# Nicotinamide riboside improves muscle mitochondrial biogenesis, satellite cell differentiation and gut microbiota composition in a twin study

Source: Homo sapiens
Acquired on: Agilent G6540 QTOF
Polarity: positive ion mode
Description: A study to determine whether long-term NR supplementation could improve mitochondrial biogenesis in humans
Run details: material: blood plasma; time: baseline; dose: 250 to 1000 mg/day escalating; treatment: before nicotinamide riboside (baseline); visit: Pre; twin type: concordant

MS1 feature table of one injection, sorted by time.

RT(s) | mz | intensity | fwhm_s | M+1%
367 | 129.065 | 9.8e2 | 5 | -
367 | 367.150 | 2.8e3 | 3 | -
367 | 164.091 | 6.2e2 | 4 | -
367 | 571.461 | 4.9e2 | 39 | -
367 | 111.055 | 4.5e2 | 3 | -
368 | 208.135 | 6.1e2 | 12 | -
368 | 203.065 | 4.9e2 | 8 | -
368 | 146.081 | 4.7e2 | 7 | -
368 | 173.079 | 4.6e2 | 9 | -
368 | 169.098 | 4.4e2 | 10 | -
368 | 266.225 | 4.2e2 | 6 | -
368 | 436.340 | 1.1e3 | 10 | -
368 | 149.023 | 5.6e2 | 20 | -
368 | 156.113 | 4.8e2 | 20 | -
368 | 167.013 | 4.6e2 | 18 | -
369 | 114.091 | 5.1e2 | 4 | -
370 | 88.039 | 1.1e3 | 5 | -
370 | 312.325 | 6.7e2 | 13 | -
370 | 391.284 | 2.3e3 | 31 | -
370 | 64.016 | 1.4e3 | 22 | -
370 | 195.185 | 4.4e2 | 11 | -
371 | 193.143 | 7.4e2 | 10 | -
371 | 340.349 | 4.2e2 | 6 | -
372 | 175.108 | 7.6e2 | 4 | -
372 | 392.040 | 6.2e2 | 2 | -
372 | 276.197 | 6.0e2 | 16 | -
372 | 272.234 | 5.5e2 | 11 | -
372 | 428.337 | 4.9e2 | 9 | -
373 | 360.151 | 1.8e3 | 2 | -
373 | 203.057 | 7.6e2 | 2 | -
373 | 485.066 | 6.0e2 | 3 | -
373 | 423.065 | 1.4e3 | 3 | -
373 | 180.087 | 1.1e3 | 8 | -
373 | 230.122 | 8.5e2 | 7 | -
373 | 703.134 | 7.5e2 | 2 | -
373 | 406.132 | 6.7e2 | 2 | -
373 | 223.987 | 5.1e2 | 10 | -
373 | 469.393 | 4.5e2 | 15 | -
373 | 145.097 | 4.0e2 | 4 | -
374 | 708.507 | 5.2e2 | 24 | -
374 | 199.131 | 4.5e2 | 6 | -
374 | 161.128 | 4.2e2 | 4 | -
374 | 378.325 | 4.1e2 | 22 | -
375 | 663.454 | 1.2e3 | 31 | -
375 | 363.310 | 4.9e2 | 17 | -
375 | 116.070 | 4.3e2 | 6 | -
375 | 276.194 | 7.5e2 | 7 | -
375 | 111.056 | 6.2e2 | 5 | -
375 | 168.050 | 5.9e2 | 3 | -
375 | 225.131 | 5.1e2 | 3 | -
375 | 316.321 | 4.7e2 | 31 | -
375 | 565.568 | 4.6e2 | 12 | -
375 | 213.195 | 4.3e2 | 4 | -
376 | 162.076 | 1.3e3 | 4 | -
376 | 247.130 | 5.9e2 | 2 | -
376 | 90.055 | 5.7e2 | 5 | -
376 | 188.036 | 4.7e2 | 2 | -
376 | 195.187 | 4.2e2 | 6 | -
378 | 165.112 | 4.9e2 | 9 | -
378 | 353.073 | 4.4e2 | 3 | -
378 | 527.143 | 4.2e2 | 4 | -
378 | 546.024 | 4.1e2 | 4 | -
378 | 478.038 | 2.8e3 | 4 | -
378 | 159.150 | 2.2e3 | 3 | -
378 | 347.064 | 2.1e3 | 4 | 18
378 | 151.048 | 1.9e3 | 3 | -
378 | 152.032 | 1.7e3 | 3 | -
378 | 609.194 | 1.3e3 | 3 | -
378 | 510.112 | 1.1e3 | 2 | -
378 | 366.109 | 1.0e3 | 2 | -
378 | 809.523 | 9.0e2 | 4 | -
378 | 102.055 | 6.3e2 | 3 | -
378 | 381.077 | 5.3e2 | 5 | -
379 | 315.128 | 2.8e3 | 2 | -
379 | 410.049 | 2.8e3 | 3 | 38
379 | 477.161 | 2.5e3 | 3 | -
379 | 342.062 | 2.2e3 | 3 | -
379 | 492.127 | 1.8e3 | 2 | -
379 | 331.092 | 1.6e3 | 4 | -
379 | 369.047 | 1.4e3 | 4 | -
379 | 514.109 | 1.3e3 | 4 | -
379 | 337.109 | 1.2e3 | 4 | -
379 | 488.133 | 1.2e3 | 2 | -
379 | 346.059 | 1.0e3 | 3 | -
379 | 129.066 | 1.0e3 | 3 | -
379 | 493.129 | 9.4e2 | 2 | -
379 | 540.234 | 8.7e2 | 4 | -
379 | 643.273 | 5.8e2 | 4 | -
379 | 416.148 | 5.8e2 | 14 | -
379 | 198.158 | 4.4e2 | 7 | -
379 | 359.092 | 1.3e3 | 5 | -
379 | 653.156 | 5.1e2 | 3 | -
380 | 184.145 | 2.0e3 | 8 | -
380 | 309.986 | 7.7e2 | 5 | -
380 | 199.129 | 7.5e2 | 12 | -
381 | 485.107 | 5.9e2 | 2 | -
381 | 170.128 | 4.9e2 | 5 | -
381 | 196.143 | 7.4e2 | 10 | -
381 | 227.175 | 6.6e2 | 3 | -
381 | 155.083 | 4.4e2 | 9 | -
382 | 210.161 | 5.0e2 | 3 | -
382 | 451.052 | 4.5e2 | 2 | -
382 | 145.075 | 4.3e2 | 15 | -
382 | 248.113 | 1.5e3 | 2 | -
382 | 566.570 | 4.5e2 | 4 | -
383 | 390.979 | 7.1e2 | 3 | -
383 | 336.318 | 6.8e2 | 20 | -
383 | 223.989 | 6.6e2 | 5 | -
384 | 392.287 | 1.1e3 | 9 | -
384 | 487.947 | 9.7e2 | 10 | -
384 | 308.295 | 9.1e2 | 19 | -
384 | 251.184 | 4.3e2 | 4 | -
384 | 312.324 | 4.2e2 | 14 | -
384 | 104.070 | 1.4e3 | 7 | -
384 | 284.295 | 1.3e3 | 79 | 28
384 | 736.989 | 1.1e3 | 2 | -
384 | 493.084 | 1.0e3 | 5 | -
384 | 604.120 | 5.7e2 | 4 | -
384 | 237.233 | 5.1e2 | 24 | -
385 | 715.008 | 2.8e3 | 15 | -
385 | 479.070 | 2.3e3 | 3 | -
385 | 478.063 | 1.9e3 | 3 | -
385 | 87.055 | 1.8e3 | 3 | -
385 | 364.341 | 7.8e2 | 35 | -
385 | 713.007 | 7.1e2 | 7 | -
385 | 116.034 | 6.8e2 | 3 | -
385 | 428.387 | 4.0e2 | 4 | -
386 | 824.071 | 2.4e3 | 3 | 31
386 | 1407.024 | 1.5e3 | 7 | 41
386 | 129.102 | 7.7e2 | 7 | -
386 | 875.509 | 6.7e2 | 2 | -
386 | 823.064 | 6.0e2 | 3 | -
386 | 227.172 | 5.6e2 | 7 | -
386 | 1459.941 | 4.7e2 | 7 | 96
386 | 1410.493 | 4.2e2 | 5 | 119
386 | 195.184 | 4.1e2 | 10 | -
386 | 132.065 | 2.0e3 | 5 | -
386 | 1436.955 | 1.8e3 | 7 | 138
386 | 247.093 | 1.1e3 | 4 | -
386 | 72.081 | 9.5e2 | 6 | -
386 | 1062.018 | 7.8e2 | 12 | -
386 | 1434.961 | 7.1e2 | 6 | 135
386 | 225.131 | 6.9e2 | 8 | -
386 | 149.024 | 6.4e2 | 5 | -
386 | 1233.514 | 4.7e2 | 4 | -
386 | 1237.994 | 4.5e2 | 5 | 122
387 | 1060.011 | 2.2e3 | 12 | -
387 | 1036.030 | 1.9e3 | 7 | -
387 | 1091.947 | 1.3e3 | 6 | 72
387 | 150.077 | 9.3e2 | 4 | -
387 | 303.027 | 7.1e2 | 4 | -
387 | 1090.954 | 6.8e2 | 7 | -
387 | 702.531 | 5.3e2 | 8 | -
387 | 689.017 | 4.6e2 | 6 | -
387 | 1063.990 | 4.1e2 | 7 | 120
387 | 675.676 | 4.0e2 | 12 | 67
387 | 1383.035 | 2.4e3 | 6 | 102
387 | 132.067 | 1.4e3 | 4 | -
387 | 1382.033 | 1.2e3 | 7 | -
387 | 344.014 | 1.1e3 | 10 | -
387 | 1035.021 | 9.5e2 | 4 | -
387 | 1395.029 | 5.1e2 | 6 | -
387 | 1221.523 | 5.0e2 | 6 | -
387 | 203.065 | 4.1e2 | 15 | -
387 | 243.206 | 4.1e2 | 15 | -
388 | 1405.015 | 1.2e3 | 7 | 113
388 | 276.196 | 7.0e2 | 21 | -
388 | 787.954 | 6.7e2 | 17 | -
388 | 876.014 | 5.6e2 | 4 | 77
388 | 229.198 | 5.2e2 | 7 | -
388 | 351.328 | 4.3e2 | 5 | -
389 | 345.022 | 2.5e3 | 9 | -
389 | 302.020 | 8.6e2 | 7 | -
389 | 1058.008 | 7.1e2 | 13 | -
389 | 526.097 | 6.0e2 | 3 | -
389 | 331.055 | 6.0e2 | 7 | -
389 | 198.096 | 5.3e2 | 3 | -
389 | 1075.980 | 5.2e2 | 7 | -
389 | 525.086 | 4.9e2 | 4 | -
389 | 469.391 | 4.8e2 | 45 | -
389 | 232.014 | 1.6e3 | 5 | -
389 | 690.024 | 1.3e3 | 10 | -
389 | 871.100 | 1.0e3 | 3 | -
389 | 516.103 | 7.6e2 | 4 | -
389 | 1035.035 | 6.4e2 | 3 | -
389 | 786.960 | 6.3e2 | 16 | -
389 | 1404.023 | 6.0e2 | 6 | -
389 | 234.012 | 5.7e2 | 4 | -
389 | 809.930 | 5.4e2 | 6 | -
389 | 1381.032 | 4.8e2 | 6 | -
389 | 126.107 | 4.3e2 | 5 | -
389 | 289.293 | 4.1e2 | 9 | -
390 | 714.003 | 2.4e3 | 10 | -
390 | 1059.008 | 1.4e3 | 9 | -
390 | 712.999 | 7.9e2 | 13 | -
390 | 273.042 | 7.7e2 | 3 | -
390 | 1081.988 | 7.3e2 | 15 | -
390 | 157.170 | 6.0e2 | 9 | -
390 | 788.967 | 4.7e2 | 3 | -
390 | 275.039 | 4.0e2 | 7 | -
